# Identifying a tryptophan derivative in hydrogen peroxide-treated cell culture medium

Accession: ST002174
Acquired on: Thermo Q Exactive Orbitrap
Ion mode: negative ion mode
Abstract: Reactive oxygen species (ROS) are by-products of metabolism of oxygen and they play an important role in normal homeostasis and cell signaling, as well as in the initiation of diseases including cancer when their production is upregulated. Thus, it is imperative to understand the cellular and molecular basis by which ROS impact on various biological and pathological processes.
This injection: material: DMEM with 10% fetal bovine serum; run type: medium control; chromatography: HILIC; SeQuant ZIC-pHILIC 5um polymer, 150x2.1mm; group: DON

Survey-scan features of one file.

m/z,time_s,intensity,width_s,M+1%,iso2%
190.9429,1482,5.1e5,54,-,-
707.7717,1482,4.8e5,38,-,-
315.4016,1482,4.0e5,37,-,-
716.7901,1482,4.0e5,21,-,-
650.8437,1482,3.6e5,10,-,-
143.9904,1482,3.2e5,31,-,-
838.0590,1482,3.2e5,19,-,-
188.9863,1482,3.1e5,16,-,-
853.7550,1482,2.6e5,21,-,-
184.9672,1484,1.2e7,64,-,-
101.0032,1484,4.6e5,31,-,-
855.7276,1484,2.7e5,35,-,-
156.9541,1486,3.8e5,40,-,-
390.8795,1486,3.8e5,37,-,-
162.9591,1488,8.5e7,56,-,-
188.9386,1488,3.8e7,56,2,-
400.7198,1488,3.1e5,42,-,-
294.8109,1488,2.9e5,18,-,-
122.9664,1489,2.2e7,60,1,1
166.9564,1489,2.1e7,59,-,-
140.9771,1489,4.8e6,63,-,-
229.9349,1489,1.7e6,53,-,-
162.9209,1489,6.8e5,19,-,-
162.9960,1489,6.5e5,18,-,-
228.8679,1489,5.5e5,18,-,-
228.9928,1489,5.0e5,15,-,-
100.9658,1489,4.0e5,21,-,-
228.8702,1493,4.5e5,9,-,-
168.9607,1493,2.8e5,58,-,-
156.9422,1511,4.3e5,23,-,-
244.9055,1518,4.3e5,12,2,6
204.9126,1520,1.1e6,16,2,6
178.9332,1520,3.7e5,16,-,-
182.9305,1524,1.5e6,32,-,-
138.9404,1524,1.2e6,32,-,-
260.8796,1524,3.2e5,18,3,13
220.8867,1530,2.5e6,26,-,-
276.8536,1532,5.9e5,21,2,21
320.8435,1532,3.1e5,25,4,21
222.8849,1533,3.2e5,26,-,-
141.9726,1534,2.7e5,25,-,-
236.8608,1536,4.7e6,22,2,20
139.9745,1536,3.9e6,25,-,-
198.9046,1536,3.6e6,23,2,14
95.9845,1536,3.1e6,29,2,7
154.9145,1536,1.5e6,25,1,14
116.9584,1537,1.5e7,31,1,7
160.9484,1537,7.2e6,30,2,7
72.9686,1537,1.8e6,30,-,-
336.8176,1537,7.0e5,19,3,25
260.9055,1537,5.0e5,23,3,15
292.8277,1537,4.8e5,19,2,25
298.8615,1537,4.2e5,19,3,21
172.9162,1542,3.3e5,39,-,-
106.0400,1658,4.7e5,65,-,-
106.0400,1730,2.7e5,22,-,-
